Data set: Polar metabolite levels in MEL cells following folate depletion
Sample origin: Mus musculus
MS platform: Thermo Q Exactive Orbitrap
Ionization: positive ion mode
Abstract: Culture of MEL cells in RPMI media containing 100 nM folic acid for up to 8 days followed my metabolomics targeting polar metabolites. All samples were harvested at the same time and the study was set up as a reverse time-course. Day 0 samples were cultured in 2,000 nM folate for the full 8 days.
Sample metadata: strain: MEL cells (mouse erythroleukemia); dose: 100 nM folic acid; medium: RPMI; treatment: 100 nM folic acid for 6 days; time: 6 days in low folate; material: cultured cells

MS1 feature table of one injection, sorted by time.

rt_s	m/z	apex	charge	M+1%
121	257.222	1.9e5	-	-
121	168.138	1.8e5	-	-
121	270.206	1.7e5	-	-
121	378.357	1.5e5	-	-
121	318.191	1.5e5	-	-
121	304.248	1.4e5	-	-
121	274.274	1.4e5	-	-
121	533.386	1.4e5	-	-
121	294.191	1.2e5	-	-
121	265.191	1.2e5	-	-
122	242.175	4.8e5	-	-
122	268.154	2.0e5	-	-
122	259.238	1.8e5	-	-
122	860.613	1.7e5	-	-
122	516.304	8.7e4	-	-
122	534.295	8.7e4	-	-
124	308.170	6.3e5	-	-
124	181.170	6.2e5	-	-
124	237.169	3.0e5	-	-
124	240.144	2.6e5	-	-
124	82.955	2.3e5	-	-
124	495.379	2.0e5	-	-
124	229.199	1.9e5	-	-
124	217.191	1.9e5	-	-
124	258.115	1.7e5	-	-
124	263.112	1.6e5	-	-
124	448.363	1.5e5	-	-
124	512.334	1.8e5	-	-
124	268.175	1.2e5	-	-
125	146.117	7.4e5	-	-
125	450.321	4.3e5	1	37
125	432.310	3.5e5	1	35
125	258.133	3.4e5	-	-
125	285.180	3.1e5	1	7
125	280.139	3.0e5	-	-
125	198.185	2.9e5	-	-
125	298.273	2.7e5	1	13
125	440.277	2.5e5	-	-
125	243.206	2.2e5	-	-
125	266.172	1.9e5	-	-
125	302.305	1.9e5	-	-
125	414.300	1.9e5	-	-
125	96.081	1.7e5	-	-
125	240.123	1.7e5	-	-
125	467.347	1.6e5	-	-
125	350.210	1.5e5	-	-
125	301.284	1.5e5	-	-
125	371.228	1.4e5	-	-
125	254.159	1.3e5	-	-
125	296.170	1.3e5	-	-
125	762.527	1.2e5	-	-
125	304.211	1.1e5	-	-
125	305.152	1.1e5	-	-
125	834.527	1.0e5	-	-
125	472.302	8.9e4	-	-
125	282.191	1.1e5	-	-
126	316.284	2.6e5	-	-
126	372.259	1.7e5	-	-
126	536.270	1.6e5	1	17
128	238.201	5.1e5	-	-
128	190.090	3.6e5	-	-
128	266.222	3.1e5	-	-
128	116.107	2.2e5	-	-
128	223.154	2.0e5	-	-
128	210.170	1.8e5	-	-
128	260.132	1.6e5	-	-
128	269.222	1.5e5	-	-
128	310.185	1.5e5	-	-
128	821.622	1.4e5	-	-
128	185.165	1.2e5	-	-
128	279.170	1.0e5	-	-
128	416.285	8.1e4	-	-
128	494.266	8.0e4	-	-
128	268.211	7.7e4	-	-
128	292.154	7.7e4	-	-
128	342.191	7.6e4	-	-
128	328.248	7.0e4	-	-
128	390.285	6.9e4	-	-
128	350.181	6.7e4	-	-
128	310.201	6.7e4	-	-
129	212.164	6.1e5	-	-
129	230.175	5.9e5	-	-
129	164.074	5.3e5	-	-
129	245.186	3.2e5	-	-
129	361.365	2.4e5	-	-
129	210.134	1.7e5	-	-
129	327.201	1.6e5	-	-
129	700.526	1.4e5	-	-
129	771.570	1.3e5	-	-
129	842.660	1.2e5	-	-
129	534.312	1.2e5	-	-
129	776.642	1.1e5	-	-
129	326.378	9.4e4	-	-
129	298.346	8.2e4	-	-
129	314.268	8.0e4	-	-
129	454.347	7.6e4	-	-
130	275.232	7.5e5	1	12
130	315.264	3.6e5	1	23
130	272.258	2.7e5	-	-
130	254.248	9.1e4	-	-
